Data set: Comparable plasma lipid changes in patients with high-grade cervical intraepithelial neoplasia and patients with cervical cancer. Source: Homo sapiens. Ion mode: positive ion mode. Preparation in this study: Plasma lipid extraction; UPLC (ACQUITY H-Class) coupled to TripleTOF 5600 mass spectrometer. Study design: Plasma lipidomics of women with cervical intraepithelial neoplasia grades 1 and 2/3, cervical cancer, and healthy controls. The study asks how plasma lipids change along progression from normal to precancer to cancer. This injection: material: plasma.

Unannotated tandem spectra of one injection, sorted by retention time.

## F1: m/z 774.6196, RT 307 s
data:
  321.2671: 3
  401.9533: 3
  711.4211: 3
  712.8690: 3
  713.1180: 3
  713.8011: 3
  713.8954: 3
  714.2994: 3
  774.6107: 100
  774.6185: 73

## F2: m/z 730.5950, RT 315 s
data:
  133.0849: 6
  177.1105: 6
  564.8666: 6
  598.9354: 6
  608.8724: 6
  609.1235: 6
  624.7222: 6
  624.8952: 6
  730.5938: 94
  730.6052: 100

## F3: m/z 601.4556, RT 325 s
data:
  59.0654: 4
  592.9384: 8
  601.4563: 100
  601.4633: 74

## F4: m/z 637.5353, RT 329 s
data:
  628.9436: 20
  637.5299: 100
  637.5442: 87

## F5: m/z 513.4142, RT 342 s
data:
  59.0730: 4
  504.8672: 13
  513.4111: 100

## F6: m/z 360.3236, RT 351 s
data:
  59.0632: 3
  83.0478: 3
  258.8962: 3
  259.0349: 3
  273.1690: 3
  278.9178: 3
  283.1433: 3
  283.2051: 3
  360.3195: 43
  360.3249: 100

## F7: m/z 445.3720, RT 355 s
data:
  59.0642: 100
  341.0230: 39
  429.0790: 39

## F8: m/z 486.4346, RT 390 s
data:
  59.0599: 21
  59.0665: 16
  240.1480: 5
  382.8994: 5
  383.9424: 5
  399.2720: 5
  401.0497: 5
  412.8953: 5
  486.4323: 58
  486.4385: 100

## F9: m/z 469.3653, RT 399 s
data:
  175.0088: 3
  281.1714: 3
  415.2469: 3
  424.2347: 3
  425.9563: 3
  434.2781: 3
  451.2502: 3
  452.2502: 3
  469.3614: 100
  469.3706: 71

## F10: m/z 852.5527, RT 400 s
data:
  852.4901: 31
  852.5189: 53
  852.5354: 68
  852.5436: 79
  852.5519: 100
  852.5602: 84
  852.5849: 57
  852.6509: 21
  852.6674: 16
  852.6798: 16

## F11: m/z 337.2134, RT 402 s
data:
  59.0599: 81
  59.0751: 27
  84.0823: 13
  279.0905: 13
  337.2091: 100
  337.2143: 80

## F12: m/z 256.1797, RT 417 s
data:
  89.0642: 17
  127.0840: 11
  196.9158: 11
  214.1186: 11
  221.1174: 11
  239.1396: 55
  239.1461: 100
  239.1505: 45
  239.1548: 61

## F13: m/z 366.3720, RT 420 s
data:
  60.0630: 14
  88.1013: 14
  88.1093: 87
  88.1119: 100
  88.1172: 93
  88.1212: 40
  366.3683: 46
  366.3737: 53

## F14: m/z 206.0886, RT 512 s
data:
  146.9144: 17
  149.0197: 45
  149.0232: 55
  150.0183: 28
  150.0253: 100
  150.0304: 67
  206.0871: 22

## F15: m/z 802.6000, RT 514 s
data:
  744.5182: 14
  744.5298: 18
  744.5413: 35
  744.5491: 38
  744.5683: 38
  744.5760: 18
  802.5961: 100
  802.6082: 87

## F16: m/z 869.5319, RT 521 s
data:
  518.3235: 9
  811.5820: 14
  828.5509: 14
  829.5802: 9
  869.5235: 53
  869.5319: 100
  869.5402: 71

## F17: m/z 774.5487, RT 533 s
data:
  633.5255: 8
  716.5362: 21
  774.5433: 100
  774.5590: 83

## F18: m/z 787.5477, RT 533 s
data:
  234.7749: 5
  646.9208: 5
  699.9470: 5
  705.2762: 5
  727.5499: 5
  727.5881: 5
  728.0226: 5
  729.5559: 11
  787.5380: 78
  787.5460: 100

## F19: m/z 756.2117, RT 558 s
data:
  184.0692: 100

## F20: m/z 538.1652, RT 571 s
data:
  148.0659: 3
  283.0464: 10
  505.0991: 14
  520.5010: 10
  521.1233: 10
  521.1395: 17
  538.1613: 100

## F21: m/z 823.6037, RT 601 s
data:
  766.5374: 21
  766.5686: 21
  766.5804: 29
  823.5936: 86
  823.6017: 68
  823.6139: 100

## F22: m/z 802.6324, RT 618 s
data:
  744.5473: 28
  744.5627: 80
  744.5781: 92
  744.5936: 62
  744.6013: 40
  794.6166: 34
  802.6222: 99
  802.6342: 100

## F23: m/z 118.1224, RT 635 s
data:
  58.0655: 9
  59.0787: 4
  72.0799: 9
  72.0859: 4
  86.0935: 14
  86.0974: 18
  101.1209: 9
  118.1230: 100

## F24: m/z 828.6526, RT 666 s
data:
  770.5604: 26
  770.5722: 38
  770.5879: 77
  770.5996: 86
  770.6075: 68
  770.6193: 64
  770.6310: 30
  828.6418: 60
  828.6541: 77
  828.6622: 100

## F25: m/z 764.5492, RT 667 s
data:
  377.1049: 5
  378.2719: 5
  387.2888: 17
  623.5329: 5
  623.5541: 11
  706.4509: 5
  706.5560: 5
  764.5522: 100
  764.5600: 78

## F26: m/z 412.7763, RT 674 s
data:
  59.0648: 12
  319.1864: 37
  319.1940: 50
  412.7723: 100

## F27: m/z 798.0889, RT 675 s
data:
  786.5897: 64
  786.6055: 59
  787.5807: 84
  787.6005: 69
  798.0834: 100
  798.0913: 94

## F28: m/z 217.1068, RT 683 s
data:
  55.0597: 5
  98.9759: 11
  129.1282: 11
  157.0295: 11
  158.0101: 55
  158.0137: 100
  158.0190: 33
  175.9882: 17
  217.1067: 78

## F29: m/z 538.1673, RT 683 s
data:
  147.0569: 5
  281.0464: 14
  283.0491: 9
  505.1027: 19
  521.1174: 9
  521.1367: 14
  538.1650: 100
  538.1749: 67

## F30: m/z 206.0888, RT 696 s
data:
  57.0814: 9
  146.9146: 19
  149.0251: 33
  150.0237: 48
  150.0272: 100
  206.0914: 14
